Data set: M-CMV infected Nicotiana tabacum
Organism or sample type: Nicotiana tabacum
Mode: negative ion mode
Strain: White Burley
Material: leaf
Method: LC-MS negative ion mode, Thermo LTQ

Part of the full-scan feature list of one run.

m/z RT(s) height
326.0 65 6.9e2
148.1 65 4.0e3
245.0 65 2.4e3
405.1 65 1.8e3
308.1 65 7.8e2
311.1 65 7.1e2
202.1 66 2.7e3
206.0 66 9.1e2
373.1 66 2.6e3
279.0 67 5.2e3
297.2 67 1.7e3
82.4 67 8.9e2
236.1 67 1.0e3
503.3 68 1.7e3
244.5 68 7.2e2
226.3 68 8.5e2
260.9 68 7.6e2
259.2 69 1.1e3
208.4 69 1.0e3
405.1 70 3.7e3
330.0 70 2.6e3
267.1 70 2.4e3
314.0 70 7.9e2
279.0 70 3.8e3
216.0 70 3.0e3
188.1 70 2.5e3
279.9 70 2.2e3
317.6 70 2.1e3
303.0 70 1.5e3
295.0 70 1.5e3
404.2 70 1.3e3
331.0 70 1.0e3
437.1 70 9.1e2
172.1 71 2.5e3
302.0 71 1.5e3
258.2 71 1.0e3
391.1 71 6.9e2
230.0 71 2.2e3
240.0 71 7.1e2
225.9 72 4.6e3
285.6 72 1.8e3
470.3 73 7.7e2
467.2 74 8.5e2
341.2 75 1.2e3
341.9 75 7.2e2
282.2 75 1.0e3
285.9 75 9.2e2
178.3 76 3.0e3
380.2 76 1.4e3
396.8 76 1.1e3
320.2 76 7.9e2
383.1 76 7.1e2
396.6 76 9.1e2
373.2 77 2.4e3
297.2 77 5.7e3
503.1 77 2.0e3
459.1 77 1.6e3
222.2 78 3.5e3
467.3 78 8.6e2
610.2 78 7.1e2
217.0 78 3.2e3
323.0 78 8.3e2
170.1 79 2.4e3
598.0 79 8.2e2
462.3 79 6.7e2
353.2 80 1.3e3
361.1 80 4.2e3
118.2 80 2.7e3
611.2 80 1.4e3
311.1 81 2.0e3
142.1 81 1.7e3
385.1 81 1.4e3
160.1 81 1.1e3
358.2 81 7.6e2
458.3 81 6.9e2
342.9 82 3.6e3
291.1 82 1.7e3
86.1 82 1.1e3
289.0 82 5.0e3
488.1 82 4.4e3
326.9 82 3.3e3
509.2 82 2.1e3
234.2 82 2.1e3
433.3 82 1.1e3
405.0 82 8.5e2
769.3 82 7.8e2
299.2 82 7.4e2
294.2 82 6.6e2
399.2 83 5.7e3
304.2 83 3.4e3
415.3 83 1.7e3
302.9 83 1.0e3
776.8 83 8.0e2
815.0 83 6.7e2
281.1 83 5.5e3
194.9 83 5.4e3
267.0 83 3.8e3
194.3 83 3.3e3
205.0 83 2.9e3
192.1 83 2.8e3
